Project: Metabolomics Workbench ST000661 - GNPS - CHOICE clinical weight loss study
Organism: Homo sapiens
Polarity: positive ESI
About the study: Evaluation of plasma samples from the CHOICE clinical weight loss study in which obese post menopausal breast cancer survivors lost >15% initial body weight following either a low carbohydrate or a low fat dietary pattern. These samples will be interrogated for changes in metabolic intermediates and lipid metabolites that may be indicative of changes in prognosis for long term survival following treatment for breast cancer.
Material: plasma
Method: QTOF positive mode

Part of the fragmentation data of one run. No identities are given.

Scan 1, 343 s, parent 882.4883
317.1429 [17] 664.3528 [100] 802.5397 [27]

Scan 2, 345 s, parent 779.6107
146.9832 [12] 184.0726 [17] 573.4875 [5] 574.4911 [17] 595.4692 [15] 596.4720 [77] 719.4630 [11] 720.4654 [100] 756.5565 [5]

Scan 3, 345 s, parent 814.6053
184.0737 [17] 631.4673 [8] 755.4631 [10] 756.5533 [100] 814.6039 [11]

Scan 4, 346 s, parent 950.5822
184.0732 [12] 756.5538 [100] 950.5818 [24]

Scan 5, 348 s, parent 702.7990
184.0741 [100] 185.0790 [4] 685.5697 [8]

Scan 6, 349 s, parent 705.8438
125.0012 [5] 184.0743 [100] 185.0771 [46] 186.0785 [22] 687.5706 [6] 703.3391 [4]

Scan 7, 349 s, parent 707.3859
125.0009 [9] 184.0748 [100] 185.0772 [37] 186.0792 [34] 187.0803 [8] 704.5806 [12]

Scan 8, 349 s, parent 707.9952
127.0052 [6] 184.0745 [100] 185.0773 [50] 186.0789 [57] 187.0779 [10] 188.0845 [5] 689.5728 [11]

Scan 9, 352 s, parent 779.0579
124.9990 [13] 184.0747 [100] 595.4781 [25] 719.4694 [53] 756.5439 [28] 757.5502 [32] 758.5753 [16]

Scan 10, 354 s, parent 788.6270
184.0729 [28] 502.3275 [3] 599.5007 [5] 605.5092 [3] 647.5024 [48] 729.5054 [3] 788.6224 [100]

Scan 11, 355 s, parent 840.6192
184.0732 [16] 782.5688 [100] 840.6122 [26]

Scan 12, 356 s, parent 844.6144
184.0730 [7] 185.0764 [1] 252.2755 [1] 264.2688 [7] 282.2809 [1] 408.2135 [2] 490.5043 [1] 502.3303 [2] 502.4987 [4] 503.3353 [1] 504.5275 [2] 520.5037 [4] 542.3273 [2] 661.4230 [4] 757.5778 [1] 785.4493 [11] 785.4820 [2] 785.5579 [2] 786.5903 [2] 805.5377 [1] 841.9302 [2] 844.6096 [100]

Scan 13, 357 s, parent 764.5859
125.0014 [4] 184.0727 [100] 337.2712 [6] 579.5309 [6] 623.5036 [55] 706.5363 [63] 762.1348 [4]

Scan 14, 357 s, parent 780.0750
125.0001 [13] 146.9820 [7] 184.0728 [100] 185.0798 [8] 186.0781 [6] 478.3146 [21] 502.3174 [27] 524.3164 [14] 595.4760 [27] 596.4708 [27] 596.4803 [51] 623.4888 [22] 719.8721 [4] 720.4501 [22] 720.4716 [32] 720.4978 [31] 733.4108 [20] 755.5334 [16] 759.8765 [12] 774.0376 [12]

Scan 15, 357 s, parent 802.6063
184.0730 [30] 219.1734 [7] 619.4669 [54] 743.4617 [41] 744.5536 [100]

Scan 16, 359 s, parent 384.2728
104.1037 [3] 118.9212 [13] 136.9329 [11] 162.9465 [39] 166.0618 [3] 180.9501 [2] 222.0180 [10] 240.0275 [3] 262.2533 [14] 262.2726 [3] 264.2713 [5] 320.2473 [4] 375.2676 [24] 384.2720 [100]

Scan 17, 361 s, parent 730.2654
125.0012 [5] 184.0735 [100] 711.5771 [13] 727.2997 [8]

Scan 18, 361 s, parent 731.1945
125.0008 [10] 184.0735 [100] 185.0754 [13]

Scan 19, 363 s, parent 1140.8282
623.5012 [5] 645.4849 [56] 769.4807 [32] 828.5388 [11] 828.5701 [12] 1140.8375 [100]

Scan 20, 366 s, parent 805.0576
146.9758 [5] 184.0750 [100] 604.5540 [29] 621.4827 [22] 745.4846 [11] 782.5698 [11] 783.5665 [6]

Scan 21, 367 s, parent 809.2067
125.0008 [6] 184.0735 [100] 185.0764 [17] 186.0781 [8]

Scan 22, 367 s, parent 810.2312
184.0733 [100] 185.0757 [23] 186.0772 [9] 807.0287 [5]

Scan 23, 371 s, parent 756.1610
86.0970 [4] 125.0002 [11] 184.0728 [100]

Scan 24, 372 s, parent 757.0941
124.9988 [5] 184.0730 [100]

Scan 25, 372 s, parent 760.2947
125.0005 [5] 184.0735 [100] 185.0765 [18]

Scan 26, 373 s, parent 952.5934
184.0732 [13] 758.5655 [100] 952.5920 [15]

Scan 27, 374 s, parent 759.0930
86.0986 [5] 125.0005 [12] 184.0739 [100] 756.1631 [7]

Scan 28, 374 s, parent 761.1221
125.0004 [6] 184.0735 [100] 185.0766 [29] 186.0774 [12]

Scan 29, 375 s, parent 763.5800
127.0047 [1] 184.0734 [12] 185.0764 [7] 186.0782 [9] 187.0820 [3] 188.0814 [1] 623.4989 [2] 763.5845 [100]

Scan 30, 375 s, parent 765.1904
623.5020 [100] 624.5042 [20]

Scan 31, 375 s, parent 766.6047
184.0731 [21] 623.5045 [9] 624.5074 [17] 625.5101 [100]

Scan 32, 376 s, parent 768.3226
184.0724 [38] 185.0758 [7] 758.5682 [57] 758.6126 [5] 759.5719 [100] 760.5756 [51]

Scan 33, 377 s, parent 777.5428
86.1009 [1] 184.0727 [4] 419.2528 [1] 443.2531 [1] 478.2616 [1] 478.3276 [10] 478.3536 [1] 490.2938 [2] 502.3271 [17] 509.3119 [1] 575.4993 [8] 637.4219 [3] 649.4283 [4] 664.2863 [3] 718.4971 [2] 737.4466 [3] 761.4385 [2] 777.5454 [100]

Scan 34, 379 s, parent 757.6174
184.0739 [77] 185.0788 [5] 757.6116 [100]

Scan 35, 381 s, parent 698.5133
261.2133 [8] 335.2541 [28] 335.2617 [9] 337.2717 [20] 337.2924 [6] 362.2433 [3] 364.2550 [35] 557.4869 [51] 698.5175 [100]

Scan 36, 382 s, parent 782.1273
184.0719 [100] 185.0739 [6] 185.0957 [5] 599.4991 [4] 735.4185 [12] 758.5537 [7]

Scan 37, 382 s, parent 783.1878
125.0007 [7] 184.0730 [100] 502.3171 [5] 758.5873 [8] 780.5446 [12]

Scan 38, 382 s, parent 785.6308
125.0002 [9] 184.0732 [100] 185.0752 [36] 783.0962 [15]

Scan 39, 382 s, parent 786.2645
125.0001 [6] 184.0730 [100] 185.0752 [17]

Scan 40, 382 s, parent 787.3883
125.0007 [6] 184.0729 [100] 185.0756 [35] 186.0770 [18]

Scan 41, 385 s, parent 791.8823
184.0731 [63] 185.0755 [10] 649.5155 [5] 650.5224 [100]

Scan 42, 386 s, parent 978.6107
184.0731 [11] 784.5843 [100] 978.6138 [16]

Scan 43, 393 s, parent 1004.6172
184.0733 [14] 810.6003 [100] 1004.6196 [11]

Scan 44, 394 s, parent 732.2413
124.9983 [5] 184.0732 [100] 185.0766 [5] 713.6099 [4]

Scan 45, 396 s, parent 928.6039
125.0043 [6] 184.0730 [65] 185.0779 [10] 734.5624 [100] 811.5965 [18]

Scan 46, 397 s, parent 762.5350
125.0005 [5] 184.0741 [100] 185.0768 [35] 186.0780 [14] 760.1683 [7]

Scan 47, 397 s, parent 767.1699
125.0004 [7] 184.0735 [88] 185.0756 [19] 186.0775 [10] 577.5202 [5] 581.5344 [5] 625.5214 [100] 626.5211 [30] 707.4902 [6] 762.5839 [10] 762.6033 [10]

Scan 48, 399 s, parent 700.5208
266.2787 [10] 311.2572 [32] 336.2135 [7] 337.2756 [66] 339.2868 [10] 364.2582 [38] 390.2769 [11] 446.2958 [6] 559.5095 [6] 559.5345 [3] 700.5281 [100]

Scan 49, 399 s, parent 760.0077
125.0005 [5] 184.0735 [100] 185.0770 [21] 186.0801 [7]

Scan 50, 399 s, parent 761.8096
86.0987 [5] 125.0002 [12] 184.0732 [100] 184.8554 [8] 184.9656 [7] 185.0749 [33] 497.3411 [5] 759.1732 [20]

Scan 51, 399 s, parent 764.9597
125.0000 [11] 184.0733 [100] 185.0759 [55] 186.0781 [36] 187.0805 [10] 496.3342 [5] 497.3441 [4] 579.5339 [25] 761.5848 [38]

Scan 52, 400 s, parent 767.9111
184.0735 [77] 185.0756 [8] 580.5319 [4] 581.5519 [6] 582.5463 [9] 584.5432 [6] 626.5214 [100] 708.5110 [13] 757.6094 [5] 765.1506 [6] 765.1799 [6]

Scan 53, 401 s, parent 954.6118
184.0733 [15] 760.5826 [100] 954.6110 [15]

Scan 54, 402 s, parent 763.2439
124.9999 [6] 184.0733 [100] 185.0759 [31] 186.0780 [13] 761.5871 [8]

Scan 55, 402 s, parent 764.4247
184.0722 [32] 185.0754 [12] 186.0763 [10] 579.5330 [100]

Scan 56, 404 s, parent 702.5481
136.1247 [4] 266.2828 [6] 279.2674 [4] 337.2740 [58] 338.2774 [100] 339.2791 [72] 364.2597 [13] 365.2671 [41] 366.2762 [39] 461.2854 [8] 462.2796 [10] 559.5178 [4] 561.5092 [34] 561.5365 [4] 561.5550 [4] 684.5256 [13]

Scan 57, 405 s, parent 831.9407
184.0744 [100] 185.0798 [21] 186.0771 [9] 504.3571 [5] 648.5664 [10] 648.5901 [6] 666.4766 [6] 772.5701 [12] 786.5995 [7] 810.6156 [44] 811.6110 [9] 828.5800 [9]

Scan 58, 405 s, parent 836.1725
184.0741 [100] 185.0775 [12] 834.5981 [8]

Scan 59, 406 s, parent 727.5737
337.2744 [39] 338.2776 [31] 390.2786 [20] 391.2794 [15] 461.2853 [4] 585.5292 [14] 586.5256 [100] 709.5442 [4]

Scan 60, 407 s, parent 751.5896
119.0865 [5] 203.1789 [8] 292.3027 [7] 293.3029 [5] 361.2748 [96] 362.2783 [100] 387.2903 [12] 388.2924 [9] 390.2773 [67] 391.2799 [63] 484.2809 [7] 485.2870 [9] 609.5250 [4] 610.5259 [61] 733.5465 [11]

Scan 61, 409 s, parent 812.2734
125.0004 [5] 184.0731 [100] 185.0759 [17]

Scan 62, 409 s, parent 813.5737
184.0732 [100] 185.0759 [31] 186.0768 [19] 811.0341 [5]

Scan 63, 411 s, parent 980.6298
184.0725 [13] 786.5969 [100] 980.6238 [18]
